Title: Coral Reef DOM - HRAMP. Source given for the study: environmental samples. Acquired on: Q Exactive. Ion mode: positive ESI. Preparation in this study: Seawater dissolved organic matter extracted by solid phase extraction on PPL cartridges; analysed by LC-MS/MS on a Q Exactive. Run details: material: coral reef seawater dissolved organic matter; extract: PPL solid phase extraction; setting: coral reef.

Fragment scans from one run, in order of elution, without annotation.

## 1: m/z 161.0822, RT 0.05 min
large: m/z 161.0821 120.0557 93.0447
medium: m/z 121.0635 96.0444 119.0603 95.0604 134.0714 92.0494 105.0699
small: m/z 79.0293 111.0552 108.0556 133.0647 119.0857 133.1012

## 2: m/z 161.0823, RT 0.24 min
large: m/z 161.0823 120.0558 93.0449
medium: m/z 96.0444 121.0632 105.0700 95.0605 119.0608 134.0718 119.0858 133.1012 79.0293
small: m/z 92.0496 143.0854 111.0553 146.0723 133.0644 107.0603 94.0397

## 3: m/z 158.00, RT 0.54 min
large: m/z 125.0026 106.9921 97.0077
medium: m/z 78.9973

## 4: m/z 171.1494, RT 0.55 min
large: m/z 130.0168
medium: m/z 108.9612 118.9841 148.0275 102.0220 112.0063 171.1496 154.9076 88.9528 127.9893 89.0711
small: m/z 120.0323 106.9764 84.0115 88.9904 107.0009 128.0195 115.9816 109.9788

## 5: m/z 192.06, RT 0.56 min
large: m/z 128.0193
medium: m/z 110.0088 146.0300 100.0245
small: m/z 82.0140 105.9631 118.9840

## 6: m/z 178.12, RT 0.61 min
large: m/z 178.1228 119.0493
medium: m/z 91.0543

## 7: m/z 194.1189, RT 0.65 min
large: m/z 194.1190 135.0441
medium: m/z 96.9953
small: m/z 176.1100 107.0492 88.0218

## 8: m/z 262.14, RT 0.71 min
large: m/z 262.1437
small: m/z 244.1335 216.1383 216.1029 198.1275 192.1009 202.1223 159.0812 203.0701

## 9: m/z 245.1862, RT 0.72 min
large: m/z 245.1861 114.0915 228.1597
medium: m/z 132.1020 227.1758
small: m/z 96.0809 115.0756

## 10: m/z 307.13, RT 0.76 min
large: m/z 307.1291
medium: m/z 289.1179
small: m/z 289.1547 245.1285 263.1388 271.1077 219.1137 201.1024 261.1245 80.9481 263.1750 288.7969 250.0959 278.2965 81.0704 102.0709 162.0910 121.0375

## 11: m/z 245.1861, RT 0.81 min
large: m/z 228.1591 245.1861 114.0916
medium: m/z 227.1763 132.1017
small: m/z 221.9786 191.9693 237.7948 205.9549 163.0423

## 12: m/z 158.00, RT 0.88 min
large: m/z 125.0026 106.9920 97.0077
medium: m/z 78.9973

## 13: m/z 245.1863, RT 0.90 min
large: m/z 245.1861 114.0914 228.1596
medium: m/z 132.1020 227.1753
small: m/z 96.0808

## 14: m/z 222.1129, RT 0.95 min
large: m/z 222.1124
medium: m/z 178.1228 119.0492
small: m/z 204.1025 135.0438 163.0751 91.0541 163.0389 204.1384 118.0859 176.1070 118.0408 172.0969 190.1084 127.0391 126.0555 123.1166 99.0434 162.0911 130.0867 125.1444 101.0235

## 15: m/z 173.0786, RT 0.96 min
large: m/z 173.0787 150.0144 122.0193
medium: m/z 128.9509 132.0035 146.9614 149.9405
small: m/z 105.9349 131.9301 113.9638 123.9455 99.0033 149.9614 90.9479 99.0440 90.9033 88.9684 127.0390

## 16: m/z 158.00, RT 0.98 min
large: m/z 125.0026 106.9920 97.0077
medium: m/z 78.9973

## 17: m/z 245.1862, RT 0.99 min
large: m/z 245.1861 228.1597 114.0915
medium: m/z 132.1021 227.1758
small: m/z 96.0810 115.0757 185.0992

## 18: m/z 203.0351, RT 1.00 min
large: m/z 139.0366 203.0350
small: m/z 84.9596 86.0967 161.0954 158.0809

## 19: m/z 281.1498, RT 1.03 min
large: m/z 281.1500
medium: m/z 245.1287 263.1393
small: m/z 263.1051 118.9654 130.8500

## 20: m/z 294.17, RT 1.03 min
large: m/z 294.1699
small: m/z 276.1601 174.0649 259.1123

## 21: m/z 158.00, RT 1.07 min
large: m/z 125.0026 106.9920 97.0077
medium: m/z 78.9973

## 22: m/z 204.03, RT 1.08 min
large: m/z 181.0108
medium: m/z 182.9901 171.0265
small: m/z 153.0159

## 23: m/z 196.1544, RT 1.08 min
large: m/z 173.0222 155.0116
medium: m/z 175.0016 178.0274
small: m/z 89.0598 171.0261

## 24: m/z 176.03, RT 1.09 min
large: m/z 171.0266 125.0026 120.0809 106.9921 153.0160
medium: m/z 173.0058 158.0029 97.0077
small: m/z 154.9956 78.9974

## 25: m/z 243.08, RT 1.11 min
large: m/z 243.0840
small: m/z 100.1120 77.8742 91.0545 225.0915 140.0713 225.1256 123.0436 77.9943

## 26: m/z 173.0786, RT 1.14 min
large: m/z 173.0786
medium: m/z 150.0143 122.0193
small: m/z 132.0037 149.9405 131.9300 99.0033 111.0443 149.9789

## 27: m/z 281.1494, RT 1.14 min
large: m/z 281.1500
medium: m/z 245.1288 263.1391
small: m/z 263.1046 109.1008 237.1235 219.1127 165.1127 159.0819 131.0862 180.0878 151.1344

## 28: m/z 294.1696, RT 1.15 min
large: m/z 294.1699
small: m/z 276.1610 245.1734 99.0438 269.0215 232.2876

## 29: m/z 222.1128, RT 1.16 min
large: m/z 222.1126
medium: m/z 178.1226 119.0492
small: m/z 158.0815 135.0439 163.0390 204.1022 204.1386 163.0753 91.0542 176.1061 127.0391 118.0412 126.8886 137.0763 217.2407 79.0137

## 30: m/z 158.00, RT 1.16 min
large: m/z 125.0026 106.9920 97.0077
medium: m/z 78.9973
